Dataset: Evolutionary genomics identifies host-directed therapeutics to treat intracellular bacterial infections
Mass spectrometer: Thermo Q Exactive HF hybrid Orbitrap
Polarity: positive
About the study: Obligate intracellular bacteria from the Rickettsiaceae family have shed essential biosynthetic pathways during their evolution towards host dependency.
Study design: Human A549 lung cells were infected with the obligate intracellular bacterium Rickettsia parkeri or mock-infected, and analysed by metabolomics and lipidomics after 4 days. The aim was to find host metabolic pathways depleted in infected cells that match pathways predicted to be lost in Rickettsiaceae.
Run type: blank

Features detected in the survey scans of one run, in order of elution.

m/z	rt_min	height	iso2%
239.2248	0.39	6.8e4	-
360.3105	0.39	1.8e5	-
489.1823	0.40	2.7e5	-
341.2432	0.40	1.9e5	-
475.1670	0.40	1.6e5	-
385.9475	0.40	1.2e5	-
503.1972	0.40	1.1e5	-
259.1902	0.40	7.4e4	-
325.2483	0.40	6.6e4	-
228.1957	0.41	3.5e5	-
332.2792	0.41	2.1e5	-
335.0102	0.41	1.8e5	-
346.2949	0.41	1.2e5	-
244.1541	0.41	9.8e4	-
336.3256	0.41	9.3e4	-
325.2006	0.41	8.4e4	-
500.3223	0.41	8.2e4	-
416.3731	0.41	7.5e4	-
347.2334	0.41	7.5e4	-
314.1805	0.41	2.7e5	-
253.1279	0.41	2.2e5	-
352.2460	0.41	1.9e5	-
402.2330	0.41	1.9e5	-
412.2091	0.41	1.9e5	-
266.1726	0.41	1.5e5	-
297.1539	0.41	1.4e5	-
319.2841	0.41	1.3e5	-
364.3421	0.41	1.2e5	-
415.2108	0.41	1.2e5	-
350.3261	0.41	1.1e5	-
251.0465	0.41	1.1e5	-
505.2253	0.41	1.1e5	-
270.1543	0.41	9.6e4	-
512.4155	0.42	4.3e5	-
259.1514	0.42	4.0e5	-
394.3524	0.42	3.9e5	-
319.1361	0.42	3.5e5	-
496.4205	0.42	3.4e5	-
556.4416	0.42	3.2e5	-
408.3679	0.42	3.1e5	-
540.4469	0.42	3.0e5	-
441.2973	0.42	2.8e5	-
564.3584	0.42	2.8e5	-
358.2064	0.42	2.7e5	-
380.3368	0.42	2.6e5	-
296.2198	0.42	2.5e5	-
356.2905	0.42	2.5e5	-
600.4675	0.42	2.3e5	-
658.5096	0.42	2.1e5	-
608.3852	0.42	2.1e5	-
443.3339	0.42	1.8e5	-
353.2086	0.42	1.8e5	-
243.1206	0.42	1.8e5	-
372.1839	0.42	1.7e5	-
628.4991	0.42	1.7e5	-
284.1467	0.42	1.7e5	-
276.1987	0.42	1.6e5	-
266.1360	0.42	1.6e5	-
280.1519	0.42	1.6e5	-
319.1728	0.42	1.5e5	-
336.3104	0.42	1.5e5	-
446.2583	0.42	1.5e5	-
258.2789	0.42	1.4e5	-
547.2718	0.42	1.2e5	-
270.1312	0.42	1.2e5	-
229.1046	0.42	1.2e5	-
332.3308	0.42	1.1e5	-
374.2385	0.42	1.1e5	-
370.2800	0.42	1.1e5	-
279.2793	0.42	9.7e4	-
265.1650	0.42	9.5e4	-
410.3474	0.42	9.3e4	-
324.2376	0.42	7.7e4	-
256.1752	0.43	4.3e5	-
369.1520	0.43	4.2e5	-
245.0994	0.43	4.2e5	-
384.2954	0.43	4.1e5	-
452.3943	0.43	3.9e5	-
431.1886	0.43	3.8e5	-
361.1256	0.43	3.7e5	-
345.1316	0.43	3.6e5	-
357.1315	0.43	3.5e5	-
373.1257	0.43	3.5e5	-
315.1774	0.43	3.5e5	-
252.1567	0.43	3.2e5	-
614.4837	0.43	3.1e5	-
230.2478	0.43	3.0e5	-
257.1357	0.43	2.9e5	-
419.1680	0.43	2.8e5	-
301.1620	0.43	2.8e5	-
287.1470	0.43	2.7e5	-
489.2304	0.43	2.7e5	-
287.1270	0.43	2.6e5	-
584.4727	0.43	2.6e5	-
413.2661	0.43	2.5e5	-
485.2361	0.43	2.5e5	-
305.1377	0.43	2.4e5	-
435.1627	0.43	2.3e5	-
354.2497	0.43	2.2e5	-
368.2639	0.43	2.1e5	-
437.2354	0.43	2.1e5	-
393.2971	0.43	2.0e5	-
255.1200	0.43	2.0e5	-
358.3675	0.43	1.9e5	-
321.1307	0.43	1.9e5	-
393.1895	0.43	1.8e5	-
349.1637	0.43	1.8e5	-
445.2041	0.43	1.8e5	-
303.1412	0.43	1.8e5	-
271.1151	0.43	1.7e5	-
402.3574	0.43	1.6e5	-
250.1414	0.43	1.6e5	-
443.1885	0.43	1.5e5	-
236.1259	0.43	1.5e5	-
426.3059	0.43	1.4e5	-
363.3100	0.43	1.4e5	-
644.4939	0.43	1.4e5	-
367.2689	0.43	1.4e5	-
702.5356	0.43	1.3e5	-
330.2118	0.43	1.3e5	-
746.5614	0.43	1.3e5	-
291.1427	0.43	1.3e5	-
298.1857	0.43	1.2e5	-
535.2724	0.43	1.2e5	-
237.1574	0.43	1.2e5	-
268.1519	0.43	1.2e5	-
326.2533	0.43	1.2e5	-
258.1699	0.43	1.2e5	-
340.3935	0.43	1.0e5	-
328.1955	0.43	9.6e4	-
487.3602	0.43	8.8e4	-
244.1907	0.43	8.5e4	-
326.1975	0.44	1.8e5	-
433.2042	0.44	1.6e5	-
313.1259	0.44	1.5e5	-
423.1619	0.44	1.2e5	-
543.2407	0.44	9.2e4	-
252.1441	0.44	8.9e4	-
230.1388	0.44	7.2e4	-
235.1327	0.44	6.9e4	-
832.2396	0.44	6.8e4	-
230.0649	0.45	2.6e5	-
325.2217	0.46	3.1e5	-
283.1151	0.46	2.7e5	-
325.1255	0.46	2.6e5	-
356.2274	0.46	2.4e5	-
472.2745	0.46	1.5e5	-
220.9344	0.46	1.4e5	-
416.2852	0.46	4.1e5	-
311.2060	0.46	4.0e5	-
388.1958	0.46	4.0e5	-
382.2435	0.46	4.0e5	-
314.2169	0.46	3.9e5	-
344.2075	0.46	3.9e5	-
340.1963	0.46	3.8e5	-
414.2326	0.46	3.8e5	-
430.3003	0.46	3.6e5	-
292.1750	0.46	3.5e5	-
359.1678	0.46	3.2e5	-
228.1594	0.46	3.2e5	-
297.1308	0.46	3.2e5	-
285.1307	0.46	3.2e5	-
337.1254	0.46	2.6e5	-
274.1639	0.46	2.6e5	-
424.2175	0.46	2.4e5	-
227.1751	0.46	2.4e5	-
312.2011	0.46	2.4e5	-
284.2065	0.46	2.3e5	-
318.1545	0.46	2.3e5	-
268.1752	0.46	2.3e5	-
275.9815	0.46	2.3e5	-
348.1650	0.46	2.3e5	-
245.1358	0.46	2.3e5	-
237.1696	0.46	2.2e5	-
235.1902	0.46	2.2e5	-
281.1367	0.46	2.1e5	-
303.1777	0.46	1.9e5	-
368.1913	0.46	1.9e5	-
273.1324	0.46	1.8e5	-
342.2118	0.46	1.8e5	-
240.1804	0.46	1.7e5	-
278.1595	0.46	1.6e5	-
488.2689	0.46	1.4e5	-
397.1469	0.46	1.4e5	-
316.1750	0.47	4.0e5	-
354.2119	0.47	3.9e5	-
357.1899	0.47	3.8e5	-
438.2339	0.47	3.8e5	-
399.1625	0.47	3.7e5	-
355.1361	0.47	3.6e5	-
320.1701	0.47	3.6e5	-
289.1625	0.47	3.2e5	-
323.1464	0.47	3.1e5	-
374.1803	0.47	3.1e5	-
243.2066	0.47	3.0e5	-
411.1624	0.47	2.9e5	-
396.2592	0.47	2.8e5	-
494.2597	0.47	2.8e5	-
402.2694	0.47	2.8e5	-
322.1855	0.47	2.8e5	-
